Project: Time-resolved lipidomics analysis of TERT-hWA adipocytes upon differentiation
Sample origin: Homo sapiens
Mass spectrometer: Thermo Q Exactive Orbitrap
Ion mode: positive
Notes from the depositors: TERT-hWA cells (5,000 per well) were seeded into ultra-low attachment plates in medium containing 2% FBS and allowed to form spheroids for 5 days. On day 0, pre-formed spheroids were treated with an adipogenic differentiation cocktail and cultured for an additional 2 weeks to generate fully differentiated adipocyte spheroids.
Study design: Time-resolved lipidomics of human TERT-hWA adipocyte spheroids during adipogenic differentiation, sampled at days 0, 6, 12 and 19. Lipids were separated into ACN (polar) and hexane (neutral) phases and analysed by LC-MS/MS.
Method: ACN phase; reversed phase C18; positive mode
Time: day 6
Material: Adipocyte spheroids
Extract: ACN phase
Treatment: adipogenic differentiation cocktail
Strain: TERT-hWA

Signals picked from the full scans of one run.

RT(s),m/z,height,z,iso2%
1621,551.515,5.3e4,-,-
1624,270.279,1.0e5,-,-
1624,317.305,9.7e4,-,-
1624,562.521,9.4e4,-,-
1624,271.227,7.5e4,-,-
1624,381.341,6.6e4,-,-
1624,267.232,6.5e4,-,-
1624,290.277,5.0e4,-,-
1626,322.296,6.0e4,-,-
1626,332.840,5.7e4,-,-
1626,555.177,5.7e4,-,-
1626,261.131,5.5e4,-,-
1626,391.264,5.3e4,-,-
1626,330.191,5.1e4,-,-
1626,384.347,5.0e4,-,-
1629,362.217,1.3e5,-,-
1629,255.196,1.2e5,-,-
1629,497.425,9.2e4,-,-
1629,388.255,7.5e4,-,-
1629,560.424,6.2e4,-,-
1629,367.210,6.1e4,-,-
1629,265.105,6.1e4,-,-
1629,253.121,6.1e4,-,-
1629,258.207,5.9e4,-,-
1629,311.295,5.5e4,-,-
1629,305.172,5.3e4,-,-
1629,391.306,5.0e4,-,-
1632,267.269,6.5e4,-,-
1632,405.264,6.1e4,-,-
1632,555.466,5.9e4,-,-
1634,380.280,1.4e5,-,-
1634,301.901,1.2e5,-,-
1634,400.233,9.7e4,-,-
1634,371.101,6.0e4,-,-
1634,390.856,4.4e4,-,-
1637,456.847,7.1e4,-,-
1637,460.306,6.0e4,-,-
1640,546.344,1.5e5,-,-
1640,395.356,1.4e5,-,-
1640,433.332,1.4e5,-,-
1640,257.190,1.3e5,-,-
1640,304.176,1.3e5,-,-
1640,285.243,7.7e4,-,-
1640,462.147,6.8e4,-,-
1640,497.398,5.9e4,-,-
1640,291.157,5.5e4,-,-
1640,666.688,5.5e4,-,-
1640,272.259,5.4e4,-,-
1640,360.202,5.0e4,-,-
1642,324.275,1.5e5,-,-
1642,448.351,8.8e4,-,-
1642,476.419,6.1e4,-,-
1642,257.211,5.3e4,-,-
1642,670.838,5.3e4,-,-
1642,285.206,5.2e4,-,-
1645,389.346,8.4e4,-,-
1645,369.298,6.0e4,-,-
1645,280.176,5.4e4,-,-
1645,278.160,4.9e4,-,-
1648,334.186,1.5e5,-,-
1648,311.184,9.2e4,-,-
1648,257.175,8.6e4,-,-
1648,322.869,6.7e4,-,-
1650,305.253,1.3e5,-,-
1650,262.165,1.2e5,-,-
1650,290.160,1.1e5,-,-
1650,283.190,8.9e4,-,-
1650,407.279,7.0e4,-,-
1650,279.143,5.5e4,-,-
1650,360.237,5.5e4,-,-
1650,389.112,5.2e4,-,-
1650,307.189,5.0e4,-,-
1650,284.222,4.7e4,-,-
1653,665.461,7.9e4,-,-
1653,613.184,7.3e4,-,-
1653,646.460,6.4e4,-,-
1653,520.437,4.8e4,-,-
1656,628.194,5.9e4,-,-
1658,251.201,1.4e5,-,-
1658,439.231,5.8e4,-,-
1658,256.162,5.3e4,-,-
1661,289.932,1.3e5,-,-
1661,269.175,1.3e5,-,-
1661,309.227,1.2e5,-,-
1661,765.578,1.1e5,-,-
1661,265.142,9.7e4,-,-
1661,293.210,8.4e4,-,-
1661,264.910,7.1e4,-,-
1661,387.136,6.6e4,-,-
1661,269.075,6.4e4,-,-
1664,378.213,1.4e5,-,-
1664,344.105,1.2e5,-,-
1664,320.872,9.4e4,-,-
1664,276.879,8.9e4,-,-
1664,400.828,8.7e4,-,-
1664,368.292,7.7e4,-,-
1664,334.837,6.0e4,-,-
1664,626.213,6.0e4,-,-
1664,327.382,5.9e4,-,-
1664,353.194,5.8e4,-,-
1664,760.823,4.9e4,-,-
1666,313.274,1.2e5,-,-
1669,415.878,6.0e4,-,-
1669,336.238,5.5e4,-,-
1669,601.472,5.5e4,-,-
1672,274.165,1.4e5,-,-
1672,276.145,6.8e4,-,-
1672,391.258,6.7e4,-,-
1672,353.230,6.5e4,-,-
1672,339.178,5.9e4,-,-
1672,263.164,5.6e4,-,-
1677,320.243,8.6e4,-,-
1677,378.321,5.0e4,-,-
1677,389.269,5.0e4,-,-
1680,256.264,1.3e5,-,-
1680,283.115,1.3e5,-,-
1680,287.962,1.1e5,-,-
1680,359.859,7.1e4,-,-
1680,468.872,4.4e4,-,-
1682,347.890,9.3e4,-,-
1682,295.190,7.4e4,-,-
1682,311.295,6.1e4,-,-
1682,585.477,5.6e4,-,-
1682,638.657,5.1e4,-,-
1685,376.233,9.7e4,-,-
1685,303.290,9.4e4,-,-
1685,402.825,7.8e4,-,-
1685,427.847,7.8e4,-,-
1685,380.228,6.5e4,-,-
1685,524.834,6.1e4,-,-
1685,299.185,5.3e4,-,-
1685,325.292,5.0e4,-,-
1685,428.129,4.9e4,-,-
1685,520.438,4.5e4,-,-
1687,310.223,7.9e4,-,-
1687,388.859,7.6e4,-,-
1687,349.237,6.9e4,-,-
1687,291.157,5.7e4,-,-
1687,258.207,4.8e4,-,-
1690,386.919,8.5e4,-,-
1690,291.872,6.2e4,-,-
1690,329.211,4.9e4,-,-
1690,538.801,4.6e4,-,-
1690,344.186,4.6e4,-,-
1693,357.919,6.9e4,-,-
1693,330.264,6.3e4,-,-
1693,670.838,5.2e4,-,-
1695,554.177,1.3e5,-,-
1695,286.165,5.3e4,-,-
1695,364.175,5.2e4,-,-
1698,336.202,1.2e5,-,-
1698,319.284,6.8e4,-,-
1698,391.306,4.5e4,-,-
1701,293.173,1.3e5,-,-
1701,563.371,7.2e4,-,-
1701,276.262,4.9e4,-,-
1701,256.162,4.8e4,-,-
1703,332.999,1.2e5,-,-
1703,271.153,1.1e5,-,-
1703,387.136,5.7e4,-,-
1703,307.152,5.6e4,-,-
1703,256.155,4.8e4,-,-
1706,555.177,7.1e4,-,-
1709,341.094,7.0e4,-,-
1709,462.147,7.0e4,-,-
1709,279.194,6.0e4,-,-
1709,334.295,5.6e4,-,-
1709,272.259,5.5e4,-,-
1709,439.872,5.2e4,-,-
1709,307.304,5.1e4,-,-
1711,479.393,1.2e5,-,-
1711,293.196,8.7e4,-,-
1714,326.269,9.9e4,-,-
1714,497.398,6.7e4,-,-
1714,323.182,5.1e4,-,-
1716,310.201,6.7e4,-,-
1716,306.243,6.7e4,-,-
1716,353.230,5.6e4,-,-
1716,300.217,5.5e4,-,-
1716,305.172,5.4e4,-,-
1716,336.238,5.4e4,-,-
1716,468.873,5.3e4,-,-
1719,278.132,9.6e4,-,-
1719,306.191,9.0e4,-,-
1719,315.150,7.9e4,-,-
1719,286.202,7.2e4,-,-
1719,304.212,6.7e4,-,-
1719,258.207,6.5e4,-,-
1719,498.400,6.2e4,-,-
1719,273.139,5.9e4,-,-
1719,560.423,5.5e4,-,-
1722,344.228,1.3e5,-,-
1722,256.176,9.1e4,-,-
1722,750.559,8.4e4,-,-
1722,316.175,8.2e4,-,-
1722,353.157,8.2e4,-,-
1722,290.952,6.6e4,-,-
1722,288.217,6.5e4,-,-
1722,355.173,6.1e4,-,-
1722,538.800,5.9e4,-,-
